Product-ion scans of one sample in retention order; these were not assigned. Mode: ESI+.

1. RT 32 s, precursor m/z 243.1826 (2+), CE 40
mass = 57.0708, 62.0609, 81.0705, 84.0813, 85.0653, 102.0916, 123.1168, 128.1069, 193.1382, 202.1070, 243.1824, 302.1954, 345.2376, 424.3039
relative abundance = 3, 12, 16, 9, 3, 100, 29, 4, 10, 5, 54, 29, 3, 4

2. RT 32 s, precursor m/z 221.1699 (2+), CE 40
mass = 58.0660, 62.0609, 67.0550, 81.0705, 84.0813, 95.0860, 102.0917, 123.1169, 140.1432, 171.1250, 221.1694, 258.1695, 302.1952, 380.2787
relative abundance = 96, 21, 6, 39, 15, 6, 100, 64, 11, 12, 71, 67, 12, 11

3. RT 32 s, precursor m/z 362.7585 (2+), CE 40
mass = 58.0660, 62.0609, 81.0705, 84.0813, 95.0860, 102.0917, 123.1169, 128.1069, 140.1432, 145.0493, 202.1070, 341.2428, 362.7581, 541.3472
relative abundance = 37, 5, 19, 18, 3, 66, 20, 3, 12, 10, 21, 4, 100, 7

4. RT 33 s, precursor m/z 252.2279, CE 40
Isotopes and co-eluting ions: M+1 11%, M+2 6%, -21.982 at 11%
mass = 59.8360, 61.8627, 63.6589, 68.7736, 102.1279, 147.5691
relative abundance = 32, 35, 27, 100, 76, 30

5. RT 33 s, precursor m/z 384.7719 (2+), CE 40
mass = 58.0660, 62.0609, 81.0705, 84.0813, 102.0917, 123.1169, 128.1069, 145.0493, 184.1693, 202.1070, 234.1771, 284.1849, 384.7711, 585.3739
relative abundance = 4, 5, 15, 19, 100, 17, 5, 6, 3, 15, 3, 4, 83, 7

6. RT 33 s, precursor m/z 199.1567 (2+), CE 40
mass = 58.0660, 67.0549, 69.0706, 74.0971, 81.0705, 84.0814, 85.0654, 86.0970, 100.0762, 123.1169, 140.1434, 199.1567, 258.1695, 380.2781
relative abundance = 100, 3, 3, 18, 19, 5, 2, 2, 5, 32, 4, 24, 49, 4

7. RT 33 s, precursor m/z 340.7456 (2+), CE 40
mass = 58.0660, 81.0704, 84.0813, 89.0602, 90.9769, 95.0858, 123.1169, 140.1431, 145.0492, 202.1067, 212.1647, 258.1699, 340.7450, 541.3460
relative abundance = 87, 19, 13, 4, 5, 4, 20, 15, 8, 20, 4, 3, 100, 6

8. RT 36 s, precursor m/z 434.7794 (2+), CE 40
mass = 81.0704, 84.0813, 99.0443, 101.0236, 102.0916, 123.1168, 128.1070, 145.0494, 184.1330, 202.1070, 284.1845, 334.7264, 434.7790, 585.3735
relative abundance = 28, 29, 5, 4, 71, 28, 4, 23, 5, 50, 7, 25, 100, 5

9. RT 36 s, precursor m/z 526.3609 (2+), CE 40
mass = 81.0704, 84.0813, 102.0917, 123.1168, 128.1068, 145.0493, 184.1690, 202.1070, 284.1852, 285.1811, 375.7641, 376.2682, 526.3599, 868.5546
relative abundance = 12, 30, 87, 17, 6, 10, 8, 21, 4, 4, 7, 3, 100, 6

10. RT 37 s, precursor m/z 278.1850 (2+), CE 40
mass = 58.0659, 81.0703, 84.0813, 98.0603, 99.0442, 102.0917, 115.0391, 123.1171, 159.0650, 171.1251, 202.1062, 216.1225, 258.1690, 278.1845
relative abundance = 95, 39, 26, 12, 21, 14, 12, 50, 20, 100, 29, 26, 34, 80

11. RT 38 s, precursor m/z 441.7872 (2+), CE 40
mass = 81.0705, 84.0813, 99.0444, 102.0917, 115.0391, 123.1169, 145.0493, 159.0650, 202.1071, 216.1227, 284.1859, 334.7269, 441.7866, 585.3737
relative abundance = 23, 27, 10, 57, 7, 25, 12, 11, 27, 25, 6, 25, 100, 6

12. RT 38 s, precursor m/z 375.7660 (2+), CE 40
mass = 58.0660, 81.0704, 84.0814, 102.0917, 123.1169, 145.0494, 184.1330, 202.1070, 284.1852, 285.1800, 334.7269, 335.2285, 375.7661, 485.2834
relative abundance = 8, 16, 25, 47, 18, 12, 6, 31, 5, 8, 100, 17, 16, 6

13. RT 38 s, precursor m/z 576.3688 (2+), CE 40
mass = 81.0705, 84.0813, 88.1126, 95.0858, 99.0444, 102.0917, 123.1169, 145.0493, 202.1070, 284.1854, 285.1819, 476.3176, 485.2838, 576.3682
relative abundance = 27, 50, 5, 5, 9, 66, 32, 30, 59, 8, 6, 9, 7, 100

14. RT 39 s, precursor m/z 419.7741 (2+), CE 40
mass = 69.2710, 71.0863, 81.0706, 84.0814, 88.1125, 95.0861, 102.0915, 102.1281, 123.1169, 145.0496, 202.1067, 216.1235, 312.7128, 419.7734
relative abundance = 11, 10, 21, 19, 14, 10, 11, 12, 20, 14, 33, 17, 34, 100

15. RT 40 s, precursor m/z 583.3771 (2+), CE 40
mass = 81.0705, 84.0813, 99.0444, 102.0917, 115.0391, 123.1169, 145.0493, 159.0648, 202.1070, 216.1226, 284.1849, 285.1808, 476.3159, 583.3759
relative abundance = 18, 37, 10, 50, 6, 23, 12, 12, 24, 23, 6, 6, 8, 100

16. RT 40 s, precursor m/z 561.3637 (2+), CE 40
mass = 81.0704, 84.0813, 99.0443, 123.1168, 140.1429, 145.0492, 159.0648, 202.1070, 216.1230, 298.2009, 454.3051, 495.3423, 561.3627, 824.5203
relative abundance = 19, 40, 8, 25, 13, 16, 10, 31, 17, 8, 7, 8, 100, 7

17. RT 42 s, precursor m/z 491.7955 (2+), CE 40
mass = 81.0705, 84.0813, 99.0444, 102.0916, 123.1168, 145.0493, 159.0648, 202.1071, 216.1225, 284.1844, 284.6832, 384.7345, 391.7424, 491.7946
relative abundance = 31, 36, 12, 14, 35, 27, 14, 54, 29, 9, 9, 21, 25, 100

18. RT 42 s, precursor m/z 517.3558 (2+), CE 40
mass = 81.0705, 84.0813, 102.0916, 102.1280, 123.1170, 145.0491, 202.1070, 284.1841, 285.1816, 325.7221, 375.7661, 476.3152, 476.8182, 517.3541
relative abundance = 19, 48, 59, 7, 22, 18, 38, 9, 9, 7, 10, 100, 26, 47

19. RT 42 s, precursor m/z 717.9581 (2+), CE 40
mass = 99.0442, 102.0918, 110.0958, 123.1170, 145.0495, 184.1696, 202.1069, 284.1843, 285.1815, 485.2781, 517.3584, 567.3674, 717.9584, 1151.7313
relative abundance = 3, 22, 3, 11, 13, 3, 29, 5, 6, 3, 3, 3, 100, 3

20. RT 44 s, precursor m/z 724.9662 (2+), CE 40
mass = 102.0916, 115.0391, 123.1169, 145.0493, 159.0651, 166.1588, 202.1070, 216.1226, 284.1853, 285.1808, 517.3546, 617.9045, 724.9661, 1265.7568
relative abundance = 40, 4, 14, 8, 7, 3, 16, 14, 4, 6, 3, 5, 100, 3

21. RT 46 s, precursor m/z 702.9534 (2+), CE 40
mass = 99.0444, 123.1170, 140.1434, 145.0494, 159.0649, 202.1069, 216.1221, 285.1802, 298.2007, 341.2434, 574.3741, 636.9301, 702.9531, 1107.7104
relative abundance = 5, 17, 8, 9, 5, 24, 12, 6, 9, 4, 4, 5, 100, 5

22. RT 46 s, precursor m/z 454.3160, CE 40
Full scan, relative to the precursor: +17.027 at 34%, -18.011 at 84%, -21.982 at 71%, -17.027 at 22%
mass = 58.0658, 79.9983, 88.1123, 102.1283, 190.1205, 454.3181
relative abundance = 52, 45, 100, 80, 52, 84

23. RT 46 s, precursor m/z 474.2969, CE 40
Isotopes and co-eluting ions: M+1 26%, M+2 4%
mass = 88.1125
relative abundance = 100

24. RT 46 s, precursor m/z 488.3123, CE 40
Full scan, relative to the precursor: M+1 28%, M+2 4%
mass = 60.0816, 85.1018, 102.1280
relative abundance = 7, 5, 100

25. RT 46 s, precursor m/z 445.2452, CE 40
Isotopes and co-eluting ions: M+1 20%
mass = 59.0612
relative abundance = 100

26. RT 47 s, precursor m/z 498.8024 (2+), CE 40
mass = 81.0705, 84.0813, 99.0444, 102.0916, 115.0391, 123.1169, 145.0493, 159.0650, 184.1326, 202.1069, 216.1226, 391.7423, 498.8021, 699.4041
relative abundance = 40, 54, 31, 26, 20, 43, 20, 36, 10, 43, 72, 52, 100, 17

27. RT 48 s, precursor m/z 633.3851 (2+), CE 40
mass = 99.0445, 102.0917, 123.1168, 145.0491, 159.0648, 202.1069, 216.1227, 284.1854, 284.6832, 285.1811, 432.7812, 526.3257, 533.3300, 633.3844
relative abundance = 11, 10, 22, 21, 11, 38, 21, 7, 5, 6, 6, 11, 11, 100

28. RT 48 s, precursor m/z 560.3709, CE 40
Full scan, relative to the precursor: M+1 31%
mass = 88.1125, 102.1279, 387.1913
relative abundance = 100, 1, 2

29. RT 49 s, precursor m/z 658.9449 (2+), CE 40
mass = 96.5812, 97.0664, 101.0600, 102.0917, 123.1172, 133.0860, 159.9254, 202.1073, 285.1800, 517.8533, 617.9060, 618.4062, 658.9437, 701.9628
relative abundance = 13, 9, 10, 29, 22, 12, 10, 33, 11, 14, 100, 31, 68, 9

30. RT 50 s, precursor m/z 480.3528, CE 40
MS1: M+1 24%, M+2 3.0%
mass = 60.0814, 80.0281, 88.1125, 99.9188, 138.0023, 184.8221, 201.8409, 212.9382
relative abundance = 94, 58, 100, 74, 75, 66, 86, 71

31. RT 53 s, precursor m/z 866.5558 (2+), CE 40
mass = 123.1170, 128.1061, 145.0492, 159.0653, 166.1587, 184.1693, 202.1071, 216.1229, 228.1223, 284.1849, 285.1806, 324.2157, 716.4605, 866.5493
relative abundance = 26, 5, 22, 14, 11, 15, 49, 30, 6, 9, 20, 5, 5, 100

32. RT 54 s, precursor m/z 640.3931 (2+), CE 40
mass = 99.0444, 102.0917, 115.0391, 123.1169, 145.0493, 159.0649, 202.1071, 216.1226, 285.1812, 391.7402, 432.7806, 533.3313, 640.3925, 982.5767
relative abundance = 19, 13, 11, 25, 14, 22, 27, 46, 7, 7, 7, 17, 100, 9

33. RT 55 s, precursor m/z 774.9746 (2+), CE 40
mass = 110.0961, 115.0387, 123.1172, 145.0495, 159.0639, 202.1073, 216.1221, 284.1836, 285.1796, 324.2179, 485.2849, 567.8674, 668.4170, 774.9741
relative abundance = 10, 14, 48, 66, 15, 100, 38, 17, 24, 14, 13, 11, 12, 78

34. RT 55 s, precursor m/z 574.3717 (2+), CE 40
mass = 81.0705, 84.0813, 88.1126, 99.0445, 102.0917, 123.1171, 145.0499, 159.0655, 202.1072, 216.1230, 285.1815, 533.3305, 533.8360, 574.3702
relative abundance = 33, 73, 21, 27, 28, 34, 26, 15, 66, 33, 17, 100, 21, 40

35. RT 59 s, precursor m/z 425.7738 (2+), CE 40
mass = 81.0705, 84.0814, 102.0917, 123.1170, 143.0938, 145.0493, 184.1331, 202.1071, 227.1389, 245.1495, 284.6831, 285.1820, 384.7346, 425.7739
relative abundance = 23, 30, 4, 25, 8, 12, 13, 29, 4, 5, 12, 6, 16, 100

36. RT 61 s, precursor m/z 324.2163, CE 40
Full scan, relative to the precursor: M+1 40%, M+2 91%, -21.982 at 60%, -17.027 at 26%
mass = 68.4241, 71.6386, 75.8469, 76.0377, 79.3629, 84.8378, 94.6729, 96.5794, 111.5657, 246.1420, 272.9810
relative abundance = 100, 20, 18, 21, 20, 18, 18, 21, 19, 20, 18

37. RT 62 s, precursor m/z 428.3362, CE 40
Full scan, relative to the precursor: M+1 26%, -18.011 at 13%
mass = 59.9260, 85.0289, 88.1127, 103.9744, 121.0649, 139.0475, 271.1536, 334.8437, 428.3364
relative abundance = 28, 38, 52, 34, 38, 32, 60, 31, 100

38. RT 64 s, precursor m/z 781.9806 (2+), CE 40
mass = 115.0384, 123.1169, 145.0496, 159.0647, 166.1584, 202.1068, 216.1226, 285.1800, 298.1997, 533.3338, 574.3663, 674.9213, 781.9797, 1265.7644
relative abundance = 5, 15, 9, 13, 4, 21, 28, 9, 5, 7, 6, 9, 100, 6

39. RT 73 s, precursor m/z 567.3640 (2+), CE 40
mass = 81.0705, 84.0814, 95.0860, 99.0443, 102.0917, 123.1170, 145.0494, 202.1072, 228.1232, 284.1859, 284.6833, 285.1815, 526.3247, 567.3633
relative abundance = 28, 55, 5, 9, 11, 34, 34, 58, 8, 9, 6, 12, 19, 100

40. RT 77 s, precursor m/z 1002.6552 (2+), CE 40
mass = 182.9901, 184.0730, 198.0887, 262.9561, 478.3275, 496.3382, 510.3546, 755.4916, 1002.6531, 1405.8745, 1406.8748, 1901.2206, 1902.2043, 1903.1930
relative abundance = 12, 100, 12, 16, 16, 24, 12, 19, 59, 11, 16, 16, 45, 18

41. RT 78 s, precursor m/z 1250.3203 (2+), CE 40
mass = 182.9893, 184.0732, 198.0884, 262.9551, 386.0615, 478.3278, 496.3389, 754.9904, 1002.6538, 1003.1500, 1003.6473, 1901.1920, 1902.1960, 1903.2104
relative abundance = 4, 38, 7, 4, 5, 4, 7, 5, 59, 100, 33, 10, 13, 5

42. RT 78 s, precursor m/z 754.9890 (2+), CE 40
mass = 104.1073, 125.0000, 182.9902, 184.0728, 262.9565, 288.9723, 478.3295, 496.3377, 507.3223, 754.9919, 910.5330, 1013.6270, 1405.8741, 1406.8586
relative abundance = 100, 7, 3, 25, 4, 3, 6, 13, 4, 9, 3, 6, 10, 5

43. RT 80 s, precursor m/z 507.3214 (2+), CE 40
mass = 73.5919, 86.0971, 104.1073, 143.7123, 162.3086, 295.6973, 319.3962, 327.9064, 769.6866, 783.1055
relative abundance = 12, 31, 100, 12, 13, 16, 13, 15, 15, 16

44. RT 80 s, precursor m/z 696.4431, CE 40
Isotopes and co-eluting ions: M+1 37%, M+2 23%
mass = 63.0005, 104.1076, 107.0264, 151.0522, 184.0727, 195.0784, 311.0983, 311.8951, 696.4429
relative abundance = 100, 59, 59, 32, 41, 36, 26, 30, 32

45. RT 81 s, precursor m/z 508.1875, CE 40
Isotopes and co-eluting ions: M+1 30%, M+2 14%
mass = 53.0797, 60.0816, 80.0831, 88.1129, 94.9353, 102.1282, 104.1076, 188.1286, 246.8830
relative abundance = 36, 34, 32, 89, 35, 100, 59, 37, 34

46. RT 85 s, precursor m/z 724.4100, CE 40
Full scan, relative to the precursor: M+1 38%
mass = 68.6033, 71.0861, 88.1125
relative abundance = 1, 1, 100

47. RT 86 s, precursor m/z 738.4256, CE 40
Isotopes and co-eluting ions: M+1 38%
mass = 57.0707, 60.0816, 85.1017, 102.1281
relative abundance = 2, 6, 9, 100

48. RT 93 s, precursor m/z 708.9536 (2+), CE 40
mass = 102.0915, 123.1168, 145.0495, 166.1587, 202.1072, 228.1225, 284.1842, 284.6834, 285.1817, 367.2615, 525.6456, 667.9143, 668.4233, 708.9532
relative abundance = 4, 17, 19, 3, 46, 5, 7, 4, 9, 4, 3, 19, 6, 100

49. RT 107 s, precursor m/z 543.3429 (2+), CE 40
mass = 86.0969, 96.5806, 104.1073, 124.9999, 154.9409, 180.9570, 184.0731, 198.9676, 240.1006, 282.1140, 506.3567, 513.8057, 543.3436, 982.5758
relative abundance = 19, 3, 100, 3, 2, 7, 4, 9, 2, 2, 9, 8, 47, 5

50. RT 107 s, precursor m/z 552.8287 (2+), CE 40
mass = 86.0969, 87.1002, 104.1073, 124.9998, 184.0731, 217.9380, 258.0022, 259.0023, 506.3589, 524.3683, 525.2589, 552.8296, 580.2895, 581.2911
relative abundance = 51, 5, 100, 16, 71, 9, 7, 9, 27, 21, 12, 10, 8, 21

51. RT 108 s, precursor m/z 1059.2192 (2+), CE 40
mass = 182.9901, 184.0730, 198.0889, 262.9569, 506.3589, 524.3697, 538.3853, 797.5328, 1059.2153, 1489.9716, 1490.9659, 2013.3556, 2014.3278, 2015.3109
relative abundance = 5, 46, 4, 6, 6, 10, 6, 7, 100, 5, 6, 9, 19, 9

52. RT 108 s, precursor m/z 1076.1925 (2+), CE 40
mass = 184.0730, 259.0008, 506.3593, 524.3702, 525.2634, 525.3735, 581.2900, 1076.1844, 1104.6545, 1105.6602, 1569.9440, 1628.0140, 1629.0112, 1630.0190
relative abundance = 100, 6, 16, 62, 13, 19, 6, 13, 16, 7, 6, 21, 30, 6

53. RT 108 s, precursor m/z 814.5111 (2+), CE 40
mass = 124.9998, 184.0730, 297.9054, 506.3640, 524.3705, 525.2647, 525.3757, 581.2930, 681.4365, 684.3910, 1015.5507, 1104.6484, 1105.6573, 1362.9502
relative abundance = 20, 100, 5, 10, 76, 6, 9, 14, 5, 10, 7, 25, 6, 6

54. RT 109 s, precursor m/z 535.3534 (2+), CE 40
mass = 86.0969, 87.3343, 96.5875, 104.1072, 124.9994, 206.7191, 262.9573, 296.8938, 506.3583, 508.3281, 526.3444, 535.3562, 615.4345, 846.1628
relative abundance = 28, 5, 7, 100, 6, 6, 6, 6, 11, 6, 6, 35, 6, 6

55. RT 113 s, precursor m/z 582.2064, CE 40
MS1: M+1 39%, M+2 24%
mass = 60.0816, 86.0968, 88.1131, 104.1074, 121.0633, 124.9996, 184.0725, 241.2951, 524.3686
relative abundance = 33, 33, 34, 100, 38, 35, 58, 35, 59

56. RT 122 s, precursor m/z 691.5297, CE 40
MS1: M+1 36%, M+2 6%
mass = 279.2224, 311.3731, 319.2176, 691.5285
relative abundance = 7, 7, 7, 100

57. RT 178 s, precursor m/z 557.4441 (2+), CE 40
mass = 89.0603, 96.7365, 112.0284, 131.0013, 149.0118, 223.0490, 290.8276, 323.2269, 341.2345, 353.4181, 378.2888, 378.7884, 829.2891, 1018.6690
relative abundance = 11, 8, 19, 12, 14, 9, 9, 11, 21, 11, 100, 9, 10, 10

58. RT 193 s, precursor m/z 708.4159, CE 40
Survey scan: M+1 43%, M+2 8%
mass = 88.1126
relative abundance = 100

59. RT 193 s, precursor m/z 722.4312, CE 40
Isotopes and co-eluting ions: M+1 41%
mass = 57.0706, 60.0816, 85.1017, 102.1281
relative abundance = 1, 7, 4, 100

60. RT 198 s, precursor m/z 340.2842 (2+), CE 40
mass = 57.0707, 58.0660, 62.0608, 67.0551, 81.0705, 84.0812, 95.0861, 102.0917, 123.1168, 140.1432, 258.1694, 283.2624, 340.2841, 397.3048
relative abundance = 9, 70, 6, 5, 25, 13, 7, 19, 28, 7, 27, 36, 100, 7

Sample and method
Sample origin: Mus musculus
Instrument: Thermo Q Exactive Plus Orbitrap
Treatment: transverse aortic constriction
Genotype: Fgf21 floxed control (wild type)
Material: heart
Time: 2 weeks post-surgery
Method: positive ion mode, reversed phase C18
Project: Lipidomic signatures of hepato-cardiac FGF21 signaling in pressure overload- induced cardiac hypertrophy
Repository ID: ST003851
